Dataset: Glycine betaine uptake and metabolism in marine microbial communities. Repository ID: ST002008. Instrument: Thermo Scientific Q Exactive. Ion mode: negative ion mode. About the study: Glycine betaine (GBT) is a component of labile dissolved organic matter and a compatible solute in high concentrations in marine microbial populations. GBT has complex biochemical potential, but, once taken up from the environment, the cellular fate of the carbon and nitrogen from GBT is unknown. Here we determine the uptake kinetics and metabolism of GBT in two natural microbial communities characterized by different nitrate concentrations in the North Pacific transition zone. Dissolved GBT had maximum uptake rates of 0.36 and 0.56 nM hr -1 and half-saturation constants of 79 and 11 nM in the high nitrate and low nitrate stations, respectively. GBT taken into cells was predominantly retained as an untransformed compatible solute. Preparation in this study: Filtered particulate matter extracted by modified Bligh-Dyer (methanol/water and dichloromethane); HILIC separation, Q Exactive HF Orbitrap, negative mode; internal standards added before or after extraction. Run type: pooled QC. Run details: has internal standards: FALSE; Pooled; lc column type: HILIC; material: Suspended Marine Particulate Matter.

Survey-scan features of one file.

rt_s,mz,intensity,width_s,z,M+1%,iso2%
922,94.992,1.5e5,54,-,-,-
922,244.904,1.4e5,8,-,-,-
922,173.083,1.2e5,7,-,-,-
922,96.056,1.1e5,4,-,-,-
922,111.019,1.1e5,7,-,-,-
923,60.967,3.7e5,11,-,-,-
923,61.017,3.0e5,9,-,-,-
923,74.023,2.6e5,17,-,-,-
923,338.896,1.4e5,18,-,-,-
923,146.024,9.2e4,9,-,-,-
923,277.121,8.8e4,8,-,-,-
925,174.974,1.1e5,5,-,-,-
925,80.011,1.0e5,18,-,-,-
927,117.928,1.9e5,15,-,-,-
928,60.979,2.7e5,40,-,-,-
928,187.062,2.5e5,4,-,-,-
928,96.008,1.3e5,19,-,-,-
928,80.916,9.3e4,17,-,-,-
929,88.003,1.1e5,20,-,-,-
930,274.909,1.2e5,6,-,-,-
931,114.019,1.7e5,53,-,-,-
931,149.962,7.2e4,12,-,-,-
932,146.071,2.0e5,31,-,-,-
932,114.935,2.0e5,9,-,-,-
933,81.045,4.6e5,11,-,-,-
933,189.078,2.9e5,9,-,-,-
933,162.067,2.9e5,7,-,-,-
933,90.009,2.1e5,11,-,-,-
933,108.019,2.1e5,9,-,-,-
933,202.073,1.4e5,28,-,-,-
933,61.991,1.3e5,6,-,-,-
934,161.046,1.4e5,19,-,-,-
934,203.928,1.4e5,11,-,-,-
934,115.039,1.3e5,12,-,-,-
935,65.997,2.2e5,19,-,-,-
935,152.046,8.7e4,12,-,-,-
936,118.040,4.9e5,9,-,-,-
936,159.067,3.4e5,37,-,-,-
936,60.957,3.2e5,11,-,-,-
936,107.043,3.1e5,9,-,-,-
936,198.078,1.9e5,29,-,-,-
936,119.024,1.5e5,10,-,-,-
936,116.024,1.3e5,11,-,-,-
936,293.176,8.9e4,16,-,-,-
937,60.978,1.9e5,24,-,-,-
937,99.925,1.4e5,23,-,-,-
937,190.073,1.3e5,19,-,-,-
937,173.083,1.3e5,7,-,-,-
938,76.990,4.0e5,103,-,-,-
938,116.933,8.7e4,10,-,-,-
939,61.115,1.7e5,9,-,-,-
939,137.940,1.2e5,52,-,-,-
939,286.889,1.1e5,15,-,-,-
939,201.078,8.8e4,8,-,-,-
940,60.967,3.4e5,25,-,-,-
940,141.000,1.1e5,8,-,-,-
941,92.049,1.3e5,16,-,-,-
942,225.089,1.2e5,8,-,-,-
942,184.062,1.1e5,12,-,-,-
942,143.915,1.1e5,16,-,-,-
942,146.035,1.1e5,14,-,-,-
942,191.975,1.0e5,17,-,-,-
942,129.091,9.9e4,7,-,-,-
943,99.019,1.3e5,25,-,-,-
945,137.035,9.6e4,13,-,-,-
945,138.019,9.3e4,10,-,-,-
946,60.975,1.3e5,6,-,-,-
946,111.019,1.1e5,10,-,-,-
947,146.024,9.9e4,7,-,-,-
948,166.054,1.4e5,51,-,-,-
948,80.011,1.2e5,6,-,-,-
948,174.974,8.2e4,7,-,-,-
948,66.009,2.5e5,7,-,-,-
948,108.019,1.9e5,12,-,-,-
948,65.997,1.8e5,7,-,-,-
948,236.915,1.2e5,7,-,-,-
948,230.967,8.9e4,7,-,-,-
948,96.056,7.5e4,8,-,-,-
949,61.004,2.2e5,17,-,-,-
949,125.035,1.6e5,32,-,-,-
950,222.915,1.5e5,80,-,-,-
950,198.956,1.5e5,23,-,-,-
950,101.023,1.4e5,7,-,-,-
951,103.998,1.2e5,29,-,-,-
951,184.937,9.5e4,5,-,-,-
952,210.078,8.9e4,10,-,-,-
953,146.071,1.7e5,13,-,-,-
954,165.019,2.7e5,29,-,-,-
954,84.008,1.4e5,20,-,-,-
954,203.928,1.3e5,10,-,-,-
955,61.017,2.7e5,25,-,-,-
955,160.051,1.3e5,18,-,-,-
955,87.019,1.1e5,9,-,-,-
956,209.009,4.0e5,12,-,-,-
957,286.888,1.0e5,7,-,-,-
958,161.083,9.2e4,7,-,-,-
959,227.992,2.2e5,32,-,-,-
959,246.930,1.4e5,26,-,-,-
960,238.949,3.2e5,38,-,-,-
960,93.008,1.6e5,36,-,-,-
